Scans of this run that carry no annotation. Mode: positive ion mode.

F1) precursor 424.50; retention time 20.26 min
strong (>30%): 421.3404 415.2840 413.3394 411.3268 407.3301 403.3365 401.3223 391.2974 389.3440 385.3144 375.2926 357.2822 239.1503 133.0901

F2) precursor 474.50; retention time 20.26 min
strong (>30%): 468.3892 467.3629 466.3597 465.3594 463.3453 461.3238 449.3649 448.3518 447.3499 445.3299 431.3551 429.3389 411.3275 283.1766

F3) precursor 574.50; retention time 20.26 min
strong (>30%): 571.3401 570.4570 569.4352 563.3337 561.4867 561.4105 559.4768 557.4501 557.3671 556.4410 551.6282 551.3914 550.6300 371.2283

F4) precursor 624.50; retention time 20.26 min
strong (>30%): 621.3990 619.4750 617.4554 615.4366 614.4803 612.1770 611.1785 610.1837 609.4537 605.4145 600.4730 355.0693
medium (5-30%): 613.1908 611.4400

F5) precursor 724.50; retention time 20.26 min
strong (>30%): 709.4498 704.5777 703.5738 184.0739
medium (5-30%): 716.5193 715.4756 714.4272 713.4355 712.4933 711.4837 710.4479 705.5837 702.5312 307.2678

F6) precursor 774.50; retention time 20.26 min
strong (>30%): 769.5068 768.5021 767.4917 760.5727 760.0126 759.4999 758.5674 757.5546 756.5547 754.4800 753.4847 307.2634 184.0742
medium (5-30%): 766.5116

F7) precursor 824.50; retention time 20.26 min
strong (>30%): 818.5066 817.5287 811.5322 806.5629 804.5346 804.0268 803.5240 307.2598
medium (5-30%): 819.5263 817.0089 814.5661 807.5743 802.4462 184.0727

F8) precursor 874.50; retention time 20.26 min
strong (>30%): 870.5604 870.0660 869.5553 868.9730 868.4792 863.1344 859.5210 858.5314 858.0093 856.5469 855.5620 854.5705 852.5272 603.5329

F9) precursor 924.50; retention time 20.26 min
strong (>30%): 922.0265 920.5384 915.5665 915.1110 914.5977 913.5150 913.0004 909.5225 909.2955 907.6609 907.0200 906.6658 906.5292 627.5276

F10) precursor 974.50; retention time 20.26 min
strong (>30%): 970.6277 967.6770 967.5502 966.6851 965.6461 962.5945 960.6293 958.6273 958.1365 952.6753 951.5483 507.3511 503.3193 487.3338

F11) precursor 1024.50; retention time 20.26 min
strong (>30%): 1018.6212 1014.6666 1011.5842 1010.6395 1005.5027 1004.5814 1002.6405 1001.6061 1000.6180 583.2672 562.3890 545.3224 535.2356 503.3125

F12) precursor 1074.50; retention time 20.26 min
strong (>30%): 1071.2245 1069.5583 1068.1218 1067.6677 1063.5298 1062.7458 1061.6034 1061.5044 1059.7042 1056.6632 1056.5647 1054.3055 1051.6248 1050.5396

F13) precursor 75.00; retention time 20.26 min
strong (>30%): 59.0475
medium (5-30%): 72.0786 70.0621 69.0427 61.0267 60.0449 56.0483 53.0368 53.0000
weak (<5%): 73.0616 72.0395 60.0796 58.0258 51.0205

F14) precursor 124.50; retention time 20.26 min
strong (>30%): 118.0853 59.0473 58.0634
medium (5-30%): 122.0944 121.0286 109.0082 108.0784 91.0533 79.0514 77.0378 73.0623 72.0790 65.0381 59.0704

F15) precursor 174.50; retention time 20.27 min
strong (>30%): 158.1545 149.0209
medium (5-30%): 163.1215 163.0403 162.1209 159.1576 158.0991 157.0834 135.0999 135.0447 133.0658 105.0668 102.0903 73.0646

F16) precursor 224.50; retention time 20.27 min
strong (>30%): 220.1822 205.1590 159.0647 149.0231
medium (5-30%): 222.1171 219.1742 206.1613 177.1263 158.0249 145.1018 140.9980 121.0285 107.0843 93.0679

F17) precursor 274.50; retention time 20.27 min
strong (>30%): 149.0228
medium (5-30%): 270.2799 256.2994 205.0845 150.0269
weak (<5%): 271.2812 251.1950 237.2217 158.1531 121.0268 95.0833 81.0692 57.0688

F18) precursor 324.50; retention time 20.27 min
strong (>30%): 321.2386 309.2366 304.3008 299.2581 283.2602 281.2425 147.0789 106.0854
medium (5-30%): 319.2939 317.1171 301.1358 263.2341 112.8961 95.0853

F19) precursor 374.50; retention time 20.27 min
strong (>30%): 366.2979 364.2909 363.3058 361.2585 360.3624 357.2783 355.2773 355.0710 351.2917 349.2682 333.2782 331.2629 195.1210 149.0226

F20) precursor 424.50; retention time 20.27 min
strong (>30%): 422.3416 421.3372 417.3071 415.2827 413.3429 411.3278 403.3374 391.3061 389.3367 387.3253 385.3109 357.2825 239.1507 133.0883

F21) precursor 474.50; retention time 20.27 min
strong (>30%): 468.3855 467.3625 466.3428 465.3561 463.3377 461.3208 449.3569 448.3505 447.3467 431.3506 429.3379 413.3392 411.3239 283.1747

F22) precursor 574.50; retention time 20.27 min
strong (>30%): 571.3389 570.4471 561.4847 561.4072 559.4691 557.4442 556.4368 551.6256 551.3698 550.6254 521.4130 403.1411 279.2284 133.0836

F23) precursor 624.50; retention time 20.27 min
strong (>30%): 621.3972 619.4843 617.4545 615.4366 614.4772 613.1770 612.1846 611.1881 610.1807 609.4607 605.4254 604.4258 601.4588 355.0681

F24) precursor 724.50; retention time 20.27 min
strong (>30%): 709.4551 704.5793 703.5752 184.0733
medium (5-30%): 722.5280 717.5513 716.5377 715.4738 712.4730 711.4705 710.4577 702.5366 628.5045 307.2669

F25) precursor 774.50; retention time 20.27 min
strong (>30%): 768.5095 767.5014 760.5071 759.9997 759.4960 758.5624 757.5590 756.5490 753.4775 751.4929 672.5270 307.2598 184.0722
medium (5-30%): 750.9827

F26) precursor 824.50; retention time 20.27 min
strong (>30%): 818.5077 817.5447 814.5089 812.5251 811.5221 807.5620 806.5748 805.5659 804.5201 804.0218 803.5199 802.5830 307.2649 184.0726

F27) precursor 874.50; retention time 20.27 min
strong (>30%): 871.5428 870.5590 870.0727 869.5622 868.4681 865.0159 859.5228 858.5224 858.0353 855.5388 852.5232 628.5482 627.5461 603.5287

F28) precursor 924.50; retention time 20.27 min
strong (>30%): 922.6600 922.0190 920.5695 918.8863 913.5435 913.0026 908.8395 906.6952 906.5758 903.0347 901.5262 750.3441 628.5529 627.5298

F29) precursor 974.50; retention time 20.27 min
strong (>30%): 972.6002 968.7298 967.6849 966.6690 962.1829 961.5637 960.1797 958.6137 958.1407 957.5593 956.1297 954.1707 922.1169 898.1905

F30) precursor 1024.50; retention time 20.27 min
strong (>30%): 1021.6486 1020.6204 1019.5419 1017.5244 1013.6846 1013.4685 1013.0861 1011.7092 1010.6987 1009.6260 1008.3987 1007.6018 1002.6567 1000.6152

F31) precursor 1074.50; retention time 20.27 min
strong (>30%): 1072.6637 1071.8373 1070.9160 1070.7029 1065.4604 1062.5708 1061.7318 1059.2327 1058.5388 1057.3971 1055.7103 1054.6466 1052.8435 1051.5343

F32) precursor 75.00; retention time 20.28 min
strong (>30%): 59.0487
medium (5-30%): 70.0651 69.0450 61.0272 60.0801 60.0473 53.0012
weak (<5%): 73.0635 65.0393 58.8689 57.0570 55.0398 53.0394 51.0223

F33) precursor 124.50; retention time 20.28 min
strong (>30%): 118.0866 65.0392 59.0500 58.0658
medium (5-30%): 122.0951 121.0309 119.0898 114.0929 108.0794 107.0733 81.0701 73.0657 72.0826 59.0735

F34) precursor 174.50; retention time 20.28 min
strong (>30%): 158.1546 149.0242
medium (5-30%): 172.1019 163.1236 163.0408 162.1180 159.1572 158.0991 157.0930 135.1075 135.0447 131.0874 93.0626 57.0702

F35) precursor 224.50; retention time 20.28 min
strong (>30%): 220.1818 205.1576 149.0240
medium (5-30%): 219.1733 217.1066 207.1634 206.1587 173.0800 159.0645 145.1019 141.0012 121.0981 121.0282 95.0841

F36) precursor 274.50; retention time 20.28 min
strong (>30%): 149.0236
medium (5-30%): 270.2804 256.3015 205.0865 150.0266
weak (<5%): 271.2831 269.2454 201.0483 158.1537 121.0264 95.0839 81.0694 57.0696

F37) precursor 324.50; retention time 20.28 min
strong (>30%): 321.2359 317.1126 309.2474 304.2960 299.2525 281.2448 147.0790 106.0846
medium (5-30%): 319.2967 301.1433 300.3477 283.2596 282.2456 263.2318

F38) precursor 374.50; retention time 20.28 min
strong (>30%): 371.2401 368.2839 366.2980 365.2892 363.3040 360.3624 357.2797 355.0727 347.2869 343.2644 333.2777 331.2642 195.1246 149.0236

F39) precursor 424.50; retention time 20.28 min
strong (>30%): 421.3350 419.3127 415.2859 413.3376 409.2890 407.3335 405.3371 403.3275 389.3353 385.3108 375.2853 373.2817 357.2761 239.1465

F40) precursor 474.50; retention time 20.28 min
strong (>30%): 468.3842 467.3705 466.3550 465.3568 463.3360 461.3234 449.3587 447.3449 431.3497 429.3334 413.3411 411.3253 341.0157 283.1728

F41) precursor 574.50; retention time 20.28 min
strong (>30%): 571.3409 570.4505 561.4846 561.4052 559.4620 557.4364 557.3718 556.4327 553.4099 551.6261 550.6258 521.4194 403.1483 279.2290

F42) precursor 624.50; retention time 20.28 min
strong (>30%): 621.3976 620.4886 619.4761 617.4517 616.4355 615.4363 614.4771 613.2045 612.1824 611.1818 610.1857 609.4454 607.4362 355.0696

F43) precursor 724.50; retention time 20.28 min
strong (>30%): 704.5771 703.5703 184.0725
medium (5-30%): 722.5168 716.5436 715.4789 712.4767 711.4713 710.4630 709.4396 705.5760 702.5305 628.4915 307.2629

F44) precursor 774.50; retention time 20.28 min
strong (>30%): 768.4921 767.4854 760.5547 760.0008 759.5015 759.2138 758.5560 758.2194 756.5478 753.4741 752.5041 672.5278 307.2600 184.0708

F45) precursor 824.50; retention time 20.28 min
strong (>30%): 818.5128 812.5125 811.5233 807.5732 806.5733 805.5627 804.5220 804.0262 803.5271 802.5286 307.2622 184.0717
medium (5-30%): 820.5254 815.5261

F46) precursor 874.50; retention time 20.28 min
strong (>30%): 871.0717 870.5675 870.0690 869.5593 865.5228 858.5222 858.0212 857.5713 856.5655
medium (5-30%): 872.5108 872.0848 868.4680 859.5349 726.5427

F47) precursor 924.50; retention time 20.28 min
strong (>30%): 916.5514 914.5516 912.5117 910.5305 908.6316 907.6779 906.6736 903.5639 902.5277 901.5938 901.5074 627.5365
medium (5-30%): 922.6580 909.5488

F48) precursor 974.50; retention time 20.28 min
strong (>30%): 967.6820 966.6942 965.6432 963.5200 961.5818 960.1810 959.6079 958.1246 953.9845 951.6105 950.7110 904.1890 535.2437 529.3317

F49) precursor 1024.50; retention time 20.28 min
strong (>30%): 1020.6366 1018.5542 1017.5229 1015.5881 1012.7166 1011.6790 1010.6790 1008.6320 1003.6581 1003.4628 1001.5760 1000.6018 577.3921 548.3459

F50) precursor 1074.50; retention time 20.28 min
strong (>30%): 1070.8422 1068.7942 1067.5865 1065.6296 1064.5709 1063.7524 1061.6753 1060.5660 1057.7073 1053.6649 1053.4861 1052.6812 725.5990 617.3946

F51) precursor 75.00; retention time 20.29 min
strong (>30%): 59.0493
medium (5-30%): 72.0824 70.0660 69.0454 61.0287 60.0500 58.0642 53.0022
weak (<5%): 73.0668 68.0537 60.0801 55.0557 54.0044 53.0384

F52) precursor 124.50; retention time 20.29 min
strong (>30%): 121.0305 118.0874 65.0395 59.0501 58.0660
medium (5-30%): 122.0969 117.0689 114.0894 109.0121 108.0759 77.0398 73.0660 72.0825 59.0724

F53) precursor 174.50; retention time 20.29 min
strong (>30%): 158.1541 149.0231
medium (5-30%): 167.1097 163.1338 163.0395 162.1138 159.1549 158.0969 135.0437 117.0685 102.0917 81.0703 73.0651 57.0697

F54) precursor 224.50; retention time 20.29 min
strong (>30%): 220.1804 205.1567 149.0226
medium (5-30%): 219.1716 217.1073 207.1569 206.1583 177.0531 159.0651 158.0242 145.0986 107.0850 95.0841 91.0522

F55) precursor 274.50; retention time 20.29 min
strong (>30%): 149.0213
medium (5-30%): 270.2776 205.0846 150.0241
weak (<5%): 271.2810 269.2443 256.2982 255.1799 219.2077 201.0474 121.0262 95.0839 57.0690

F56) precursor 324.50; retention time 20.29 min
strong (>30%): 321.2361 317.1185 304.3013 301.1407 299.2588 281.2472 269.2455 263.2401 147.0799 106.0852
medium (5-30%): 318.1154 291.2603 267.2018 245.2305

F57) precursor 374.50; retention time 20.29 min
strong (>30%): 366.2957 363.3022 361.2723 357.2813 355.2803 355.0727 347.2927 345.2851 339.2714 333.2856 331.2630 266.9963 195.1228 149.0249

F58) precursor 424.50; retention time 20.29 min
strong (>30%): 421.3318 415.2823 413.3404 411.3208 407.3333 403.3247 393.2994 391.3198 389.3385 375.2916 357.2806 331.2635 239.1497 133.0873

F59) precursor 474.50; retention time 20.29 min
strong (>30%): 468.3828 467.3643 466.3523 465.3542 463.3388 451.3396 449.3579 447.3448 445.3268 431.3487 429.3349 413.3354 411.3259 283.1727

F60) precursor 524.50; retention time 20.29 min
strong (>30%): 521.4185 511.3889 510.3893 508.3722 507.3604 505.3297 504.3178 503.3128 501.2944 281.0510
medium (5-30%): 513.3513 512.4094 509.3817 506.3298

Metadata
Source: Homo sapiens
Instrument: TripleTOF 5600+
Study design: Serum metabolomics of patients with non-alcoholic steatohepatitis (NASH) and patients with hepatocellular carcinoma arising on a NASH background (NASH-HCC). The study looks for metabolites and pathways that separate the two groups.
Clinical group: NASH with hepatocellular carcinoma
Method: SWATH positive mode
Material: serum
Study: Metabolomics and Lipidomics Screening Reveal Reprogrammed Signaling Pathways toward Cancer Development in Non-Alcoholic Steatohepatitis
